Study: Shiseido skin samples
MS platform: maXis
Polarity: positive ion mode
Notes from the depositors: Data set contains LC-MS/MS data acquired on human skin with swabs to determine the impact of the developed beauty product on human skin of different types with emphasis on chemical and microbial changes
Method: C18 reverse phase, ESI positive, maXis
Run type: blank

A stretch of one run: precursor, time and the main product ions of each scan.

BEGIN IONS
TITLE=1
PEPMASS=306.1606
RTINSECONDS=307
306.1628 31
301.0999 17
281.0988 22
279.0415 15
264.0957 15
263.0810 88
256.1071 16
249.9090 15
245.1448 25
245.0705 100
235.0896 31
231.0546 16
227.0611 40
221.1106 29
219.1079 15
213.0445 16
210.0495 15
209.0927 18
209.0486 21
205.8882 20
189.1119 21
173.0896 22
161.0621 17
156.0644 15
155.1231 16
155.0720 15
153.0209 20
125.1108 17
END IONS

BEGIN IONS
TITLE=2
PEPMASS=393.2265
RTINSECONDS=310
393.2276 69
391.2094 100
391.1633 19
377.1331 24
359.2779 21
347.8497 19
331.8857 21
323.1205 21
304.1497 22
296.1464 22
295.1208 35
287.1051 34
277.1788 19
266.1598 25
263.0801 31
249.0715 30
247.0940 30
229.0682 22
189.0903 20
183.1360 19
175.1158 19
155.1157 21
155.0800 23
123.1153 33
123.0802 18
109.1017 35
99.0467 19
97.1024 22
END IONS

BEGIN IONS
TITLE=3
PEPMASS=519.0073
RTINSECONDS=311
517.3874 18
517.3577 19
517.3090 100
510.0116 12
507.9931 31
507.5053 33
498.9912 19
498.4892 36
482.7359 13
461.2791 14
459.2664 12
454.9418 13
449.1580 14
433.2519 14
361.2526 12
333.2024 13
333.1639 16
333.1297 15
331.1838 12
317.1703 13
297.1942 12
263.0768 17
254.0727 15
245.9440 12
207.0000 13
199.0801 14
163.1107 18
85.0666 12
END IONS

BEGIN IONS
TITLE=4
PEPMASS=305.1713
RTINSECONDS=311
305.1704 100
303.1722 10
303.1497 8
297.1487 8
296.1695 10
289.1671 11
287.0823 10
285.2785 7
275.0843 8
263.0881 9
257.0708 12
253.2173 13
245.0692 9
240.8947 8
235.1125 14
228.1013 8
221.1099 9
216.1794 11
215.0740 13
213.2307 10
210.1033 9
202.1358 9
193.0498 7
186.0755 9
178.0874 9
149.1272 8
142.0496 11
108.1034 8
END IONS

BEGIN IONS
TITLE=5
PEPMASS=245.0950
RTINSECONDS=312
245.0941 100
239.9429 33
236.1205 28
236.0892 82
235.1277 22
233.0976 28
232.9296 26
228.1056 16
226.1160 23
204.9153 26
200.0888 31
179.0646 28
177.0072 20
175.0126 22
174.9079 14
152.1146 5
135.0920 9
107.0858 18
END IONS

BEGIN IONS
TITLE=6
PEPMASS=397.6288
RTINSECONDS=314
395.2363 27
395.1952 22
386.6546 20
386.1078 25
383.1212 39
380.8554 19
368.2021 29
368.1047 19
327.1634 37
297.0524 22
287.0411 100
281.0630 20
280.0973 20
269.0654 20
269.0305 73
251.0278 46
249.1092 20
245.0683 22
243.0524 25
239.0167 32
221.1129 22
193.0196 35
177.0591 86
163.1128 23
163.0724 35
145.0238 19
137.0598 75
133.0640 19
END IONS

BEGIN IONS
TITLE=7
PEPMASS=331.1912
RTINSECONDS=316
331.1899 100
329.1296 10
313.1705 11
312.1658 18
301.1051 10
294.9102 15
284.8982 18
281.1581 16
277.2079 18
262.1448 19
257.1220 11
247.0866 16
242.0961 13
235.0911 10
231.0954 12
223.0613 13
218.1158 13
203.0557 17
201.0222 10
197.0896 12
195.0759 10
177.1235 14
173.1178 15
163.1232 13
138.1384 11
125.0632 14
112.0854 14
95.0476 10
END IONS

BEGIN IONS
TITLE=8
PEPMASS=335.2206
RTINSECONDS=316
335.2201 100
333.2074 4
326.1575 1
318.8677 1
312.6702 2
307.1039 2
301.0942 2
293.8876 2
292.3368 2
252.0945 2
249.0640 3
243.0859 2
236.1627 1
234.0723 2
207.1093 3
198.1021 2
195.1034 2
195.0671 1
187.1053 1
176.0769 2
173.1147 2
171.1018 3
155.1434 2
155.1111 2
145.0989 1
143.0013 3
113.1091 2
113.0595 2
END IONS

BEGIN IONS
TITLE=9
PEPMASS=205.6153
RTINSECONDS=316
203.1124 72
203.0491 28
202.1050 26
196.9767 32
194.1093 33
193.0359 38
189.1414 5
189.0785 4
189.0408 49
188.9754 100
185.1002 51
157.0520 22
109.0984 21
95.0882 26
END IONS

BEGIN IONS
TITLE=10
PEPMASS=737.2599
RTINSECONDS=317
737.2593 100
735.4161 15
735.2425 7
722.3809 6
621.3805 6
608.5292 5
585.3232 6
583.3025 5
543.2036 7
497.3194 7
492.2572 5
449.2599 5
428.8441 6
411.2130 5
378.1878 5
289.1826 5
259.0975 5
250.0534 5
243.1216 7
237.0593 5
217.0465 9
193.1039 6
191.1027 5
177.0522 17
171.0820 6
167.1081 5
155.1086 5
137.0596 5
END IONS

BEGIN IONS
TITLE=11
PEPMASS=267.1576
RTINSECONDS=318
267.1575 100
260.1164 16
256.1249 17
254.8686 11
253.0745 9
250.9369 9
248.9396 27
248.9060 14
244.0904 17
242.9648 12
230.9309 18
222.9257 13
217.0441 19
215.1376 13
212.9163 9
211.1662 12
203.0534 12
193.0768 15
183.0822 9
181.0033 11
175.0329 9
170.9288 10
164.0363 15
137.0921 14
119.0825 10
109.0625 13
106.0342 8
81.0764 13
END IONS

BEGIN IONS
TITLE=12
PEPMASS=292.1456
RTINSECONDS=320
284.1400 71
281.1000 42
274.1149 55
273.1619 46
267.9157 37
263.0804 42
247.0846 100
247.0558 50
231.8922 39
231.1817 74
230.1546 39
221.1073 77
219.0538 46
201.1032 50
194.0788 51
193.0711 57
191.0636 46
183.1072 65
176.0970 53
172.0579 57
159.1188 37
155.0836 55
149.1007 61
130.9989 42
122.0686 61
119.0857 50
112.9923 46
107.0816 47
END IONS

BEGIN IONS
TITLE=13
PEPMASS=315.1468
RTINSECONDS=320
306.1429 21
291.1279 19
285.1252 28
267.0659 17
265.1654 33
263.0806 100
260.9160 29
245.0699 37
233.0674 17
233.0398 18
229.1055 18
228.1016 52
227.0611 59
224.0345 20
217.0639 20
215.0561 18
213.0257 30
201.1348 22
189.1116 39
184.1015 21
184.0634 27
173.1203 28
171.1105 18
165.0272 22
147.0788 21
93.0664 21
83.0479 23
79.0602 18
END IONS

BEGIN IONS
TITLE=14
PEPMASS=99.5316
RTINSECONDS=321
97.0289 52
88.1175 11
88.0231 100
87.9866 11
79.0193 43
END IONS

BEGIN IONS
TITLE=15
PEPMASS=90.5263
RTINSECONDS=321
88.0241 100
79.0169 31
END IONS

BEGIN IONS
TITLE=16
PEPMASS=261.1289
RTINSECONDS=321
261.1296 100
252.1576 11
251.9091 12
250.1373 13
249.1119 12
249.0639 10
245.0980 5
243.1493 14
243.0657 14
242.0777 7
232.1314 17
220.1073 12
217.0805 15
207.2497 10
203.0678 11
198.0891 11
187.0705 18
184.9882 10
183.0207 7
181.9253 7
179.1073 6
173.0961 9
163.1168 13
156.0846 9
124.0486 11
108.9855 8
96.0889 12
95.0848 17
END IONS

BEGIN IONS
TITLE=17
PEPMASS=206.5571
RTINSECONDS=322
197.0144 24
195.0492 14
179.0027 11
160.9914 20
106.0343 8
105.0338 100
END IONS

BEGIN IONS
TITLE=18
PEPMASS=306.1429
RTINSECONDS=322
291.0509 28
290.2056 24
283.1582 23
283.0278 100
281.0962 27
279.0989 24
264.1658 26
263.0804 88
249.0781 23
249.0112 27
247.0828 23
246.1344 29
245.0733 29
237.1087 27
234.0648 23
233.0675 29
231.0542 27
227.0578 41
205.0490 22
191.1031 23
189.1126 46
181.0827 26
175.0651 37
173.1145 27
136.9915 26
125.0961 40
121.1019 42
97.0977 22
END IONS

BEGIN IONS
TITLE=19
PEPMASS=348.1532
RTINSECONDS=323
348.1507 100
346.1848 44
345.1749 35
343.1739 51
339.1435 53
331.3820 45
331.1329 42
329.8579 63
329.6860 42
321.3784 45
317.1349 38
285.1169 36
273.1639 42
271.1033 54
263.0867 42
254.8727 40
243.8598 44
237.0865 44
234.0701 34
230.9255 35
229.0755 47
217.0766 40
207.0951 33
195.0764 44
190.1222 43
140.0511 63
126.1047 47
105.0360 58
END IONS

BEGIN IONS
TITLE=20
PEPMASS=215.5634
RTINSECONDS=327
202.9427 41
197.0061 30
195.0830 30
194.0657 32
193.0668 40
191.0765 28
184.0648 46
182.9396 33
182.0957 5
181.0517 27
175.0670 35
175.0441 38
174.9733 23
171.1373 32
164.9249 40
160.9936 9
105.0483 26
105.0325 100
95.0850 40
END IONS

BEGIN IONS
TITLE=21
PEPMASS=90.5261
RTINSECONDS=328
88.5250 25
88.0230 100
80.6786 12
79.0162 18
END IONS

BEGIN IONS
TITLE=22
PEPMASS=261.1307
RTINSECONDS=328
261.1331 100
244.2124 6
243.2046 9
235.1694 6
235.0946 5
231.0999 6
212.9175 7
212.0940 5
190.2086 2
187.1506 8
184.1023 5
181.0796 4
181.0486 5
177.9481 1
173.0845 2
167.0775 7
165.0091 7
145.1065 2
137.0977 6
117.0573 7
113.0598 5
95.0853 4
END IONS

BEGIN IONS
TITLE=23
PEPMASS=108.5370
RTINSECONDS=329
97.0275 88
95.0285 27
88.0206 100
79.9650 20
END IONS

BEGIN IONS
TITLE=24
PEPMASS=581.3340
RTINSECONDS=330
581.3303 100
579.3470 30
579.2743 7
578.3375 9
561.2692 5
548.6511 4
539.2280 5
450.8212 4
426.2875 5
411.2432 5
409.2133 4
409.1776 5
393.2222 10
384.8130 4
382.8510 4
355.9860 5
353.0599 5
351.2169 5
337.1249 4
328.2520 5
318.1503 8
296.1439 4
289.1810 4
267.1573 5
233.1322 4
207.1383 4
192.0979 4
165.0915 4
END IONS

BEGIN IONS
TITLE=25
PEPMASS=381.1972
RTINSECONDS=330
381.1927 100
379.2489 62
372.1855 11
361.8684 12
353.3638 12
343.1704 12
341.2054 11
336.1874 11
335.1853 13
318.1829 12
317.1758 24
316.1960 11
309.1251 11
286.1422 15
282.1058 13
272.1870 11
265.1493 23
251.0927 11
247.8876 14
243.1387 12
235.8667 12
222.0350 12
203.0645 12
201.1627 12
169.0501 15
165.0376 11
135.0592 12
111.0807 15
END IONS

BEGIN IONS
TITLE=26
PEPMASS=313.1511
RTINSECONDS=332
313.1532 54
311.1599 10
301.0885 11
295.2289 9
294.9304 10
290.8933 13
283.1232 11
281.0963 12
276.9123 10
263.0799 100
247.0867 37
245.0707 29
243.0961 10
236.0778 12
229.1284 11
228.0934 10
227.0619 28
211.0926 10
211.0648 11
209.0434 15
189.1105 14
166.0605 12
162.0459 9
153.0911 10
149.0575 21
143.1090 11
109.1045 22
107.0857 12
END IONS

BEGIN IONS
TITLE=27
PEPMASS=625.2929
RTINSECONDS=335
625.2878 100
623.4192 8
623.3557 15
622.3204 12
609.3250 27
607.3498 11
592.4023 8
562.3148 8
493.2092 8
471.1963 12
453.1765 28
450.2541 8
439.2669 19
438.1876 14
437.1832 47
419.2454 12
415.2249 13
329.6631 9
303.1154 11
301.0975 26
287.0798 8
285.0985 9
263.0767 8
245.0685 12
229.0735 9
227.1296 18
227.0583 11
135.0846 11
END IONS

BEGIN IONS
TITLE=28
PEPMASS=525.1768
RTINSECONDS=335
523.3416 94
523.2988 100
522.3013 81
485.3353 81
473.7668 46
471.5696 49
444.9552 44
423.1572 48
408.7282 51
395.1707 49
366.1884 54
360.2067 44
357.1608 41
338.8911 51
334.1821 60
291.1912 49
287.1193 43
263.0835 48
262.1246 42
251.1024 42
208.0728 47
185.0858 47
184.0786 47
167.0730 49
155.0746 57
149.1285 42
133.0988 41
131.0826 41
END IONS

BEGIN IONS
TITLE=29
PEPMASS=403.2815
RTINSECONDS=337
403.2820 100
401.2665 14
395.2111 3
384.2531 3
381.1801 4
373.1874 3
372.1866 4
371.6787 3
357.1678 4
355.3988 3
345.8893 3
342.7124 4
331.1770 3
317.0909 4
274.1003 3
271.1100 3
264.1390 5
251.1227 3
245.0799 3
229.1103 3
228.0571 4
211.1103 5
201.0774 3
199.0404 5
195.1011 6
173.1163 4
167.1039 5
125.0934 3
END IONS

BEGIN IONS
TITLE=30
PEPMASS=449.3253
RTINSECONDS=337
449.3235 100
447.2694 11
437.6786 5
415.3361 8
413.2419 5
394.1884 5
377.1866 5
365.9092 5
365.1396 7
354.1756 6
351.1190 5
321.1609 5
317.1635 5
305.1775 6
281.1317 11
272.1298 6
267.0680 5
265.2184 6
263.0836 7
259.0810 11
253.9097 6
247.0805 9
240.0657 5
216.1247 6
207.0660 5
206.1689 5
121.0999 6
81.0717 5
END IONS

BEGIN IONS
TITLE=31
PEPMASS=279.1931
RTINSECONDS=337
279.1946 100
277.2146 10
269.9123 16
268.9448 11
263.2206 9
262.9181 9
260.9299 13
249.9341 16
247.0266 11
244.2463 8
241.1957 10
241.1001 10
228.1482 13
222.1208 18
212.9205 10
210.1613 11
205.9174 16
195.9237 12
195.1020 10
184.0701 8
176.9943 12
166.0827 11
161.1348 13
161.0908 10
151.1460 9
147.1144 10
122.1049 13
93.0701 9
END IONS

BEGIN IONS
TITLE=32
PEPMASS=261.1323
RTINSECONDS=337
261.1317 100
259.1071 7
253.0751 8
251.1514 11
251.1237 7
245.1158 5
240.9380 8
217.1428 9
205.0413 5
167.0408 6
121.1011 5
109.0990 8
END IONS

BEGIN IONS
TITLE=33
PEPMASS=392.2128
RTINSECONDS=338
390.1987 51
385.2037 46
384.2044 37
382.1992 42
372.7046 39
370.7359 35
367.1722 46
365.1797 41
354.8802 34
336.8112 34
314.1487 72
313.1483 100
305.1245 44
301.1756 34
301.0963 86
279.1565 41
263.0685 39
245.0689 85
227.1315 50
227.0559 78
209.0526 43
199.0670 42
189.1135 52
182.0579 51
175.1139 38
157.0848 36
123.0433 46
111.0823 41
END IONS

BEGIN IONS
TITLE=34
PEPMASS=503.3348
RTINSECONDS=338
503.3303 100
501.3888 8
501.3175 50
500.7502 8
500.3075 8
493.3062 8
488.2781 10
477.2464 9
450.7912 8
434.1573 9
425.1686 9
424.7266 8
403.2437 9
388.8847 8
388.2068 8
360.2689 8
338.8911 8
316.1526 8
301.0914 10
295.8678 9
282.1502 10
273.1547 8
253.1445 8
245.0643 9
239.1282 8
175.1203 9
153.1323 8
129.0487 9
END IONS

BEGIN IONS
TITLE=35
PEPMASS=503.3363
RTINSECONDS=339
503.3317 100
501.3158 44
501.2865 52
500.7461 9
471.3002 9
445.2455 10
402.6792 9
371.7019 9
371.1852 9
370.2784 9
368.8818 10
346.2128 10
345.1982 14
305.1533 9
290.8987 14
289.1253 9
287.0872 10
268.1532 10
261.1390 11
250.9520 9
240.1484 14
227.1246 9
227.0612 9
207.1016 9
201.1691 10
149.0598 11
143.1043 9
81.0711 10
END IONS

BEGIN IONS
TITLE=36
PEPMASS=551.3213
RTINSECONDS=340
551.3225 100
549.3452 17
549.3081 24
548.3350 14
540.4583 8
521.2313 8
494.7297 8
493.1610 8
469.3045 11
465.8289 8
437.8458 11
413.1914 9
393.2744 9
391.2058 12
386.1576 9
381.1921 8
379.1783 8
341.6716 9
305.8351 8
273.1024 8
224.1362 8
221.0819 9
220.9519 9
207.1012 9
201.1232 9
193.1153 9
138.1373 8
99.0427 8
END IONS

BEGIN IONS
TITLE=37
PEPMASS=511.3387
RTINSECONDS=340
511.3364 100
509.8052 24
509.3102 46
509.2812 44
507.9979 38
507.5045 82
503.9490 19
498.4943 57
497.1234 16
475.7010 18
455.4966 23
453.1805 18
446.0428 17
370.1677 18
324.1105 24
295.1525 17
293.9474 20
286.1550 19
274.1544 18
267.0792 17
247.1371 17
227.0607 17
211.1373 18
182.0623 18
162.0762 18
132.0780 20
125.0959 29
83.0484 18
END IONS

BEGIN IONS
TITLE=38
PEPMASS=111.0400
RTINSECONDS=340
99.0142 24
97.0290 100
88.0685 17
88.0252 67
END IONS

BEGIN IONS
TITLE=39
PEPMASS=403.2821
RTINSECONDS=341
403.2805 100
401.2609 23
401.2286 11
395.2298 4
394.2137 5
394.1764 4
393.2134 4
392.6930 4
385.2751 8
382.1616 4
370.1651 5
343.2335 4
338.1867 3
337.6784 4
329.2088 4
321.1109 4
287.0434 4
283.0366 4
257.1156 4
251.0621 4
250.1040 4
231.0548 4
227.1115 4
179.0339 4
163.0435 4
141.0865 4
127.0763 3
97.1010 4
END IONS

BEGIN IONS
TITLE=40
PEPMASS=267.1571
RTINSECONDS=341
267.1554 100
265.1737 24
258.1787 48
257.1410 50
257.0690 21
250.0727 23
249.1545 8
248.9396 48
245.1457 32
245.0471 6
240.1641 46
239.0748 27
234.0780 17
233.9159 24
232.0002 23
230.9239 26
219.0528 16
214.9130 25
209.1009 39
204.1299 5
202.1059 35
190.9846 22
175.1484 28
174.9304 29
161.0932 25
133.1030 20
121.1049 36
93.0656 28
END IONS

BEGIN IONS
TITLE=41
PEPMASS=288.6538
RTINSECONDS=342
287.1501 86
284.9266 83
284.3035 60
280.1511 100
277.9029 72
277.1580 69
276.9462 59
276.1324 60
273.1014 42
271.1432 60
267.1292 53
266.9469 42
258.1154 53
252.1314 82
244.0241 47
240.0952 99
237.2191 57
221.0663 65
219.1081 55
210.8771 44
200.1699 49
199.2095 55
196.9360 59
191.0270 60
184.0672 58
164.0098 45
97.1013 69
95.0842 68
END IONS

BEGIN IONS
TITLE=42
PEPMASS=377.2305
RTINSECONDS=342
377.2295 100
375.2569 16
375.2182 26
369.2330 14
359.8719 14
348.2145 17
319.1474 14
300.6783 16
285.1365 13
268.1616 14
265.0971 18
263.1213 18
263.0791 33
260.9246 20
248.0776 12
247.0975 14
242.1381 16
240.1222 13
233.0709 14
211.0668 17
201.1637 14
191.0393 14
189.0944 13
175.1094 14
175.0263 15
173.0503 13
106.0705 13
97.1012 14
END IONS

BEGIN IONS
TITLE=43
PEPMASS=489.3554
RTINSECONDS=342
489.3558 100
487.3384 46
487.2832 21
473.2297 7
471.3413 8
449.1147 8
442.1939 10
436.8286 9
428.2856 7
410.8381 9
390.2778 8
375.1621 7
372.2082 7
367.1758 9
358.1165 11
351.1798 11
346.6851 8
325.1331 8
317.1069 10
305.0562 8
303.2018 13
263.0845 10
261.1025 8
246.1110 8
245.1380 7
244.1180 10
225.1536 7
109.0645 8
END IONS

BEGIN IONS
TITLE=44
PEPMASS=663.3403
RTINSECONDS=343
663.3357 100
661.4246 19
661.3871 23
660.3781 14
628.7561 10
589.1129 9
493.2260 11
491.2228 11
475.2310 11
427.8407 9
421.2166 15
393.1849 11
369.1399 9
351.1140 12
337.1096 10
327.1688 10
317.1750 13
303.8688 10
273.1366 11
273.0969 9
263.1292 10
253.0853 11
241.1105 10
209.1540 10
167.1072 18
161.1848 10
151.1098 10
127.0748 9
END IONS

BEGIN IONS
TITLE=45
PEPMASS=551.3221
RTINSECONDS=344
551.3209 100
549.3459 54
549.2628 11
548.3774 13
548.3373 13
521.3228 8
499.8703 8
493.3090 9
471.8104 8
456.1974 10
406.2445 8
391.2209 8
379.2045 12
365.1523 10
341.1604 8
324.1173 8
291.1966 8
285.1039 8
273.0921 8
257.0714 8
233.1143 11
229.1078 10
229.0444 8
227.1254 12
207.0629 10
139.1113 9
109.1012 19
98.1055 9
END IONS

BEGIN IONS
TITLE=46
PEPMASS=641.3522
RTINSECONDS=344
639.4157 94
639.3131 100
638.3674 35
631.0073 36
624.3472 63
567.2464 27
541.3600 29
453.2468 85
451.3629 31
451.2271 34
437.1844 31
433.2639 27
400.2456 34
399.2435 57
394.2039 27
391.1975 38
384.2151 28
369.8732 27
358.2020 28
357.2172 27
351.3635 27
327.1621 29
291.1595 56
282.9121 35
245.1460 33
227.1297 85
121.1027 37
114.0981 27
END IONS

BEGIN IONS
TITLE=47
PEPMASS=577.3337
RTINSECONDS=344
577.3345 100
575.8044 23
575.3915 35
575.3441 46
575.3115 34
574.3508 19
561.3063 30
560.3298 18
559.7618 22
546.1890 19
502.0349 20
489.7755 32
478.5538 18
463.2885 24
462.2928 25
455.1892 18
419.2678 18
391.2002 20
333.1827 29
323.1428 22
293.2220 19
263.0905 18
245.0602 25
233.0753 41
227.0587 18
119.0856 21
109.0702 29
104.1044 18
END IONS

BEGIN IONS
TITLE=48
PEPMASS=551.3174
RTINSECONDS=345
551.3248 100
549.3787 45
549.3027 42
548.3663 40
548.2796 16
539.2811 13
511.1484 13
469.3462 11
455.2226 14
453.5070 12
440.8201 20
425.2490 18
407.4221 11
396.6980 12
389.1732 12
385.2051 18
381.2242 19
338.2510 13
281.1744 13
247.0978 14
245.1398 12
237.0757 12
226.1744 11
213.1101 15
185.1334 12
126.0222 17
105.0659 14
95.0854 24
END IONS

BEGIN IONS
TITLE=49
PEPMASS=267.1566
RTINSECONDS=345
267.1571 100
265.1295 16
249.9383 12
249.1641 16
247.1046 15
245.0630 17
243.1061 20
235.1290 7
232.9223 14
231.1174 24
229.1328 4
225.0034 10
214.1005 19
212.0890 6
200.0967 15
197.1036 6
184.0008 15
179.0878 26
175.0652 23
169.0886 6
118.8712 4
97.0261 15
95.0978 17
95.0475 15
82.0742 22
END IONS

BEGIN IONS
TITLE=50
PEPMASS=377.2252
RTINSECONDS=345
375.2562 100
375.2059 56
371.0298 50
370.1789 45
359.8717 43
348.2066 44
341.1906 47
327.6737 52
327.1586 71
314.8875 57
309.1443 53
303.1089 47
298.1635 50
296.1281 49
271.1339 64
267.1518 48
263.1269 48
263.0685 56
261.1620 45
247.1088 47
231.0495 52
211.0686 46
209.0763 43
194.0563 47
151.0329 44
107.0849 46
101.0079 51
96.0516 47
END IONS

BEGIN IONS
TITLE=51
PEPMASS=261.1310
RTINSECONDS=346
261.1286 100
254.0989 12
243.1055 15
238.9289 22
234.9403 6
232.9627 12
230.1246 23
227.0541 11
217.0774 13
215.1009 13
215.0642 15
204.1389 14
199.0804 16
191.0182 14
187.0167 11
167.0703 19
163.0859 4
153.0905 18
141.9700 20
139.0716 22
END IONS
